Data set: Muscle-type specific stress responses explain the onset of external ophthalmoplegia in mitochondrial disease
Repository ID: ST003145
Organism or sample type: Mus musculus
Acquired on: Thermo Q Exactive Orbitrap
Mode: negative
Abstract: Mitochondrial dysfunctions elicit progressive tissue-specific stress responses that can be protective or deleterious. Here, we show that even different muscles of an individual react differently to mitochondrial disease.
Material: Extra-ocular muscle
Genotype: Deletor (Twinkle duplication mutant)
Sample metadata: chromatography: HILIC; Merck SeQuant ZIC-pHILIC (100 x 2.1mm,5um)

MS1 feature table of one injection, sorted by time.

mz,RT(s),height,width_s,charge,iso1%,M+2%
60.988,529,2.2e6,13,-,-,-
86.025,529,1.7e5,13,-,-,-
60.998,530,1.6e6,5,-,-,-
166.054,530,1.4e6,90,-,-,-
233.078,531,4.5e5,13,-,-,-
143.046,531,2.1e5,7,-,-,-
60.999,532,5.1e5,6,-,-,-
313.004,532,2.8e5,8,-,-,-
103.015,534,4.0e5,14,-,-,-
217.108,534,2.8e5,11,-,-,-
166.018,534,2.7e5,34,-,-,-
60.955,534,2.5e5,18,-,-,-
315.002,535,2.9e5,11,-,-,-
78.919,536,5.9e5,19,-,-,-
270.946,536,2.5e5,15,-,-,-
80.917,538,7.1e5,20,-,-,-
142.917,538,3.6e5,15,-,-,-
272.944,539,1.9e5,16,-,-,-
103.041,539,1.7e5,18,-,-,-
140.919,543,3.4e5,15,-,-,-
215.092,543,2.8e5,23,-,-,-
86.025,545,2.5e5,22,-,-,-
119.035,545,1.9e5,15,-,-,-
115.040,546,2.4e5,32,-,-,-
91.029,546,1.7e5,9,-,-,-
115.077,548,3.3e5,21,-,-,-
269.248,549,3.2e5,39,-,-,-
129.056,550,5.8e5,42,-,-,-
168.078,550,3.8e5,12,-,-,-
156.013,551,2.9e5,36,-,-,-
586.096,552,2.8e5,9,-,-,-
96.970,553,4.8e6,6,-,-,-
72.009,553,2.1e5,12,-,-,-
199.170,553,1.9e5,11,-,-,-
151.061,555,5.6e5,16,-,-,-
114.056,556,2.9e6,13,-,-,-
135.030,556,2.5e6,22,-,-,-
60.990,556,2.4e6,6,-,-,-
208.986,556,2.2e5,26,-,-,-
203.092,557,2.6e5,12,-,-,-
60.995,558,2.8e6,5,-,-,-
189.035,558,3.1e5,9,-,-,-
187.109,558,2.0e5,12,-,-,-
60.998,559,8.6e5,12,-,-,-
187.038,559,8.3e5,13,-,-,-
226.012,559,2.8e5,21,-,-,-
134.895,559,2.8e5,26,-,-,-
252.066,559,2.6e5,16,-,-,-
283.068,562,3.5e5,9,-,-,-
238.050,562,2.7e5,10,-,-,-
226.996,563,1.0e6,33,-,-,-
282.084,564,1.1e6,13,-,-,-
228.993,564,3.7e5,31,-,-,-
192.023,565,3.1e5,12,-,-,-
166.018,565,2.5e5,27,-,-,-
170.833,565,1.7e5,8,-,-,-
98.967,566,4.9e6,13,-,-,-
287.052,566,7.5e5,10,-,-,-
217.108,566,5.3e5,7,-,-,-
318.061,566,4.5e5,13,-,-,-
248.054,566,1.9e5,29,-,-,-
103.040,566,1.3e5,6,-,-,-
335.099,567,4.4e5,9,-,-,-
181.029,569,1.5e6,14,-,-,-
60.981,569,1.3e6,8,-,-,-
82.954,569,3.1e5,14,-,-,-
163.061,569,1.7e5,6,-,-,-
173.082,570,1.1e6,9,-,-,-
163.025,570,4.6e5,15,-,-,-
185.022,570,1.8e5,8,-,-,-
180.067,571,4.4e6,15,1,11,-
207.051,571,3.1e5,9,-,-,-
216.043,571,1.8e5,10,-,-,-
173.009,572,1.2e6,37,-,-,-
174.041,572,5.8e5,14,-,-,-
60.998,574,1.7e6,7,-,-,-
164.039,574,6.0e5,13,-,-,-
359.048,574,2.6e5,10,-,-,-
271.067,574,2.4e5,6,-,-,-
279.053,576,4.5e5,7,-,-,-
149.046,576,2.6e5,12,-,-,-
60.980,577,4.9e6,8,-,-,-
146.082,577,1.6e6,7,-,-,-
197.022,577,5.5e5,9,-,-,-
75.009,577,4.5e5,41,-,-,-
211.001,577,4.0e5,10,-,-,-
335.050,578,1.1e6,9,-,-,-
303.058,578,6.8e5,8,-,-,-
71.014,578,2.7e5,45,-,-,-
305.045,578,1.7e5,14,-,-,-
117.020,579,3.5e5,41,-,-,-
152.872,579,3.0e5,31,-,-,-
143.071,579,1.5e5,17,-,-,-
222.098,580,2.6e6,12,1,11,-
245.043,580,2.1e6,14,1,9,-
101.025,580,1.7e6,12,-,-,-
96.973,580,1.8e5,7,-,-,-
250.982,580,1.5e5,14,-,-,-
196.075,581,5.1e6,14,1,7,34
146.082,581,2.4e6,8,1,8,-
201.077,581,4.9e5,14,-,-,-
203.092,581,4.5e5,10,-,-,-
168.018,581,4.0e5,14,-,-,-
232.051,581,3.7e5,13,-,-,-
160.098,581,2.1e5,12,-,-,-
98.974,583,2.3e5,22,-,-,-
202.998,584,3.2e5,14,-,-,-
234.048,584,2.9e5,10,-,-,-
217.108,584,2.3e5,9,-,-,-
179.056,585,5.7e5,19,-,-,-
378.152,585,3.4e5,9,-,-,-
230.072,585,2.4e5,8,-,-,-
260.114,585,1.9e5,8,-,-,-
321.238,585,1.8e5,13,-,-,-
414.129,585,1.5e5,9,-,-,-
319.241,586,3.9e5,15,-,-,-
60.981,587,4.5e6,6,-,-,-
61.005,587,3.9e6,9,-,-,-
173.093,587,1.6e6,10,-,-,-
165.041,587,1.1e6,19,-,-,-
72.943,587,5.9e5,14,-,-,-
246.057,587,3.4e5,15,-,-,-
274.051,587,2.4e5,10,-,-,-
89.970,587,1.9e5,8,-,-,-
154.869,587,1.8e5,7,-,-,-
96.945,587,1.7e5,26,-,-,-
403.556,587,1.7e5,6,-,-,-
70.946,588,9.6e5,13,-,-,-
236.078,588,4.3e5,13,-,-,-
87.973,588,3.4e5,12,-,-,-
291.210,588,2.7e5,21,-,-,-
119.035,588,2.1e5,42,-,-,-
191.068,588,1.8e5,10,-,-,-
116.036,588,1.6e5,10,-,-,-
215.033,590,5.2e6,14,1,7,35
383.115,590,3.9e5,10,-,-,-
170.833,590,1.8e5,15,-,-,-
92.928,590,1.4e5,10,-,-,-
171.043,591,2.7e5,10,-,-,-
419.091,591,2.4e5,6,-,-,-
171.066,591,1.2e5,7,-,-,-
139.985,592,2.2e6,13,-,-,-
147.030,592,1.2e6,20,-,-,-
128.035,592,4.1e5,40,-,-,-
208.935,592,2.8e5,7,-,-,-
131.046,592,2.4e5,9,-,-,-
95.986,592,2.3e5,33,-,-,-
129.019,593,1.3e6,20,-,-,-
199.001,593,1.0e6,10,-,-,-
272.054,593,7.2e5,13,-,-,-
141.980,593,3.3e5,8,-,-,-
465.103,593,3.2e5,8,-,-,-
166.975,593,3.0e5,10,-,-,-
193.027,593,2.9e5,9,-,-,-
226.012,593,1.9e5,9,-,-,-
103.040,593,1.9e5,12,-,-,-
157.051,593,1.3e5,15,-,-,-
91.649,593,1.2e5,17,-,-,-
87.009,594,9.1e5,45,-,-,-
209.030,594,7.9e5,16,-,-,-
125.001,594,4.3e5,23,-,-,-
185.013,594,3.8e5,7,-,-,-
98.966,594,2.3e5,27,-,-,-
98.974,594,2.1e5,5,-,-,-
572.081,595,3.5e6,9,1,16,6
326.065,595,4.7e5,5,-,-,-
664.119,595,4.4e5,10,-,-,-
228.993,595,2.7e5,15,-,-,-
192.023,595,2.5e5,10,-,-,-
61.005,597,5.1e6,5,-,-,-
60.996,597,2.0e6,9,-,-,-
285.536,597,1.1e6,10,2,19,-
145.014,597,9.0e5,20,-,-,-
60.999,597,7.5e5,13,-,-,-
290.088,597,2.5e5,20,-,-,-
134.047,597,2.3e5,8,-,-,-
171.103,597,1.2e5,5,-,-,-
61.005,598,5.5e6,8,-,-,-
429.126,598,3.1e5,10,-,-,-
189.077,598,2.8e5,14,-,-,-
60.990,599,2.2e6,6,-,-,-
134.895,599,2.7e5,10,-,-,-
297.243,599,2.5e5,13,-,-,-
61.006,600,5.1e6,5,-,-,-
165.034,600,9.5e5,12,-,-,-
542.068,600,3.7e5,12,-,-,-
60.981,601,4.3e6,5,-,-,-
132.868,601,2.2e5,38,-,-,-
308.099,602,1.2e6,16,-,-,-
143.071,602,2.4e5,8,-,-,-
71.014,604,2.9e5,8,-,-,-
299.054,606,5.6e5,9,-,-,-
217.049,607,7.7e5,16,-,-,-
195.051,608,1.7e6,19,-,-,-
211.001,608,4.8e5,7,-,-,-
240.112,608,2.6e5,7,-,-,-
185.082,609,4.0e5,7,-,-,-
131.035,609,3.9e5,12,-,-,-
203.093,609,3.4e5,19,-,-,-
479.237,611,4.0e5,8,-,-,-
149.023,611,2.1e5,6,-,-,-
118.051,612,2.3e6,5,-,-,-
157.037,612,1.9e6,14,-,-,-
159.066,612,9.7e5,11,-,-,-
239.109,612,2.7e5,11,-,-,-
59.025,612,2.0e5,41,-,-,-
181.072,613,1.4e6,16,-,-,-
397.159,613,4.5e5,9,-,-,-
90.972,613,3.1e5,32,-,-,-
213.078,613,2.4e5,22,-,-,-
227.202,614,4.7e5,57,-,-,-
187.061,615,4.7e5,13,-,-,-
300.130,615,3.4e5,7,-,-,-
166.054,616,8.6e5,29,-,-,-
90.028,616,7.9e5,66,-,-,-
60.991,618,2.7e6,11,-,-,-
165.040,618,2.0e6,14,-,-,-
189.077,619,3.6e5,7,-,-,-
269.248,619,3.6e5,55,-,-,-
307.115,619,3.2e5,5,-,-,-
306.086,619,2.5e5,7,-,-,-
282.052,619,2.2e5,7,-,-,-
60.981,620,5.1e6,7,-,-,-
72.009,620,6.3e5,11,-,-,-
115.040,620,3.6e5,19,-,-,-
126.003,622,4.6e6,5,-,-,-
165.019,623,2.2e6,13,-,-,-
284.268,623,1.3e6,184,-,-,-
60.988,627,2.3e6,9,-,-,-
60.998,627,2.1e6,19,-,-,-
121.030,627,7.8e5,17,-,-,-
60.990,628,1.9e6,7,-,-,-
61.006,629,4.5e6,8,-,-,-
471.071,632,3.9e6,10,1,18,-
811.591,632,6.2e5,9,-,-,-
124.003,633,3.8e6,8,-,-,-
123.970,633,2.5e6,7,-,-,-
124.043,633,2.0e6,6,-,-,-
293.012,633,1.1e6,16,-,-,-
123.997,633,5.7e5,20,-,-,-
55.452,633,5.1e5,13,-,-,-
134.047,633,2.8e5,10,-,-,-
418.027,634,2.5e6,13,-,-,-
793.074,634,1.0e6,12,-,-,-
250.020,634,9.1e5,15,-,-,-
624.068,635,5.3e6,15,-,-,-
543.041,635,4.1e6,14,1,16,18
374.037,635,4.0e6,16,1,8,14
83.495,635,3.1e6,15,-,-,-
318.096,635,2.7e6,13,1,12,-
749.086,635,2.5e6,13,1,30,32
668.057,635,2.4e6,14,-,-,-
626.064,635,1.4e6,15,-,-,-
93.973,635,1.4e6,14,-,-,-
596.086,635,9.3e5,12,-,-,-
506.125,635,9.1e5,12,-,-,-
631.141,635,6.6e5,8,-,-,-
123.000,635,6.5e5,13,-,-,-
420.022,635,3.7e5,12,-,-,-
683.667,635,3.6e5,17,-,-,-
197.022,635,3.3e5,10,-,-,-
55.451,635,2.8e5,15,-,-,-
69.343,635,1.8e5,7,-,-,-
125.007,636,4.4e6,17,-,-,-
125.963,636,2.6e6,14,-,-,-
381.111,636,1.9e6,13,-,-,-
171.006,636,1.2e6,13,-,-,-
670.053,636,6.9e5,12,-,-,-
111.947,636,4.4e5,8,-,-,-
256.095,636,3.7e5,7,-,-,-
79.957,637,3.9e6,13,-,-,-
151.983,637,8.7e5,13,-,-,-
249.126,637,3.8e5,12,-,-,-
124.044,638,2.5e6,9,-,-,-
124.012,638,2.5e6,15,-,-,-
625.070,638,9.9e5,13,-,-,-
248.918,638,3.6e5,14,-,-,-
125.004,640,2.1e6,15,-,-,-
130.062,641,5.2e6,5,-,-,-
662.104,641,1.1e6,15,1,28,-
124.019,641,5.9e5,17,-,-,-
125.014,641,4.6e5,17,-,-,-
787.120,641,3.9e5,13,-,-,-
540.052,641,3.4e5,12,-,-,-
81.953,641,2.6e5,14,-,-,-
124.014,642,1.7e6,14,-,-,-
124.015,642,1.1e6,12,-,-,-
174.017,642,3.6e5,8,-,-,-
630.123,643,2.5e6,7,-,-,-
755.139,643,8.9e5,6,-,-,-
119.035,643,5.6e5,27,-,-,-
505.106,644,4.0e6,8,1,13,15
304.071,644,1.6e6,24,-,-,-
431.091,645,4.5e6,9,1,17,9
145.062,645,3.0e6,5,-,-,-
636.178,645,2.2e6,6,-,-,-
175.025,645,9.0e5,23,-,-,-
145.051,645,7.9e5,13,-,-,-
124.045,645,6.8e5,10,-,-,-
511.161,647,4.4e6,8,1,18,-
188.056,647,1.6e6,9,-,-,-
152.535,647,1.5e6,13,-,-,-
121.041,647,1.2e6,31,-,-,-
380.092,647,1.2e6,8,-,-,-
767.249,647,5.9e5,6,-,-,-
263.009,647,3.8e5,10,-,-,-
60.989,648,1.4e6,12,-,-,-
179.056,648,9.5e5,21,-,-,-
642.232,648,8.0e5,9,-,-,-
131.001,648,7.4e5,13,-,-,-
61.031,648,3.0e5,19,-,-,-
387.165,648,2.2e5,9,-,-,-
255.077,649,3.5e6,12,-,-,-
161.046,649,3.2e6,10,-,-,-
60.998,649,1.9e6,6,-,-,-
131.059,649,8.8e5,13,-,-,-
195.051,650,1.3e6,13,-,-,-
517.215,650,1.3e6,12,1,21,-
125.018,650,6.1e5,14,-,-,-
89.038,650,2.5e5,10,-,-,-
262.129,650,2.4e5,8,-,-,-
310.126,651,3.2e6,12,1,13,-
523.270,651,1.7e6,8,1,23,-
648.287,651,1.0e6,8,1,25,-
779.359,651,7.2e5,8,-,-,-
101.025,651,6.4e5,25,-,-,-
568.216,651,4.1e5,9,-,-,-
143.035,651,3.3e5,23,-,-,-
654.342,652,1.2e6,8,-,-,-
669.341,652,8.4e5,8,-,-,-
538.270,652,6.2e5,8,-,-,-
228.081,652,5.5e5,13,-,-,-
359.151,652,3.7e5,10,-,-,-
130.022,654,4.7e5,8,-,-,-
113.025,654,4.1e5,17,-,-,-
88.044,654,4.0e5,9,-,-,-
165.040,654,2.6e5,7,-,-,-
407.201,655,2.9e6,8,1,15,-
276.131,655,2.6e6,9,-,-,-
60.988,655,1.9e6,14,-,-,-
112.052,655,1.5e6,397,-,-,-
325.125,655,1.1e6,8,-,-,-
88.038,655,6.1e5,10,-,-,-
324.094,656,8.9e5,10,-,-,-
270.076,656,5.6e5,15,-,-,-
132.066,656,4.2e5,9,-,-,-
237.124,656,3.1e5,10,-,-,-
127.051,657,1.9e6,13,-,-,-
108.013,657,6.4e5,10,-,-,-
71.014,657,6.2e5,22,-,-,-
146.059,657,5.4e5,14,-,-,-
291.131,657,4.5e5,5,-,-,-
86.025,657,2.8e5,17,-,-,-
286.060,658,8.5e5,13,-,-,-
408.185,658,5.1e5,10,-,-,-
145.108,658,3.9e5,12,-,-,-
131.046,659,3.3e6,12,-,-,-
110.986,659,2.2e6,12,-,-,-
257.054,659,3.8e5,5,-,-,-
78.959,660,6.7e5,10,-,-,-
271.060,660,5.0e5,9,-,-,-
277.115,660,4.5e5,6,-,-,-
146.053,660,4.2e5,6,-,-,-
113.036,660,2.4e5,10,-,-,-
128.035,662,3.4e6,9,-,-,-
175.061,662,4.4e5,16,-,-,-
102.056,663,6.5e5,39,-,-,-
103.041,663,2.3e5,6,-,-,-
147.043,664,3.2e5,8,-,-,-
156.030,665,3.5e5,14,-,-,-
130.051,666,2.6e6,13,-,-,-
174.033,666,7.6e5,12,-,-,-
174.035,666,5.4e5,7,-,-,-
299.056,666,5.0e5,6,-,-,-
174.103,666,4.9e5,10,-,-,-
174.051,666,3.4e5,13,-,-,-
114.020,667,5.4e5,12,-,-,-
175.038,667,5.1e5,13,-,-,-
349.089,667,3.0e5,8,-,-,-
244.059,669,9.9e5,9,-,-,-
182.059,669,2.9e5,6,-,-,-
313.128,669,1.9e5,7,-,-,-
300.049,671,4.0e5,14,-,-,-
58.029,671,3.3e5,7,-,-,-
156.013,672,4.0e5,96,-,-,-
62.013,672,2.9e5,15,-,-,-
161.046,673,1.1e6,8,-,-,-
129.019,673,7.5e5,23,-,-,-
73.030,673,4.7e5,12,-,-,-
237.124,673,2.9e5,13,-,-,-
80.975,674,5.3e6,3,-,-,-
131.035,674,2.0e6,12,-,-,-
160.062,674,8.4e5,9,-,-,-
115.077,676,3.1e5,70,-,-,-
191.020,677,2.6e6,30,-,-,-
161.046,677,1.3e6,10,-,-,-
87.045,678,2.5e5,6,-,-,-
78.959,679,1.4e6,6,-,-,-
209.030,679,1.2e6,36,-,-,-
115.004,679,3.0e5,12,-,-,-
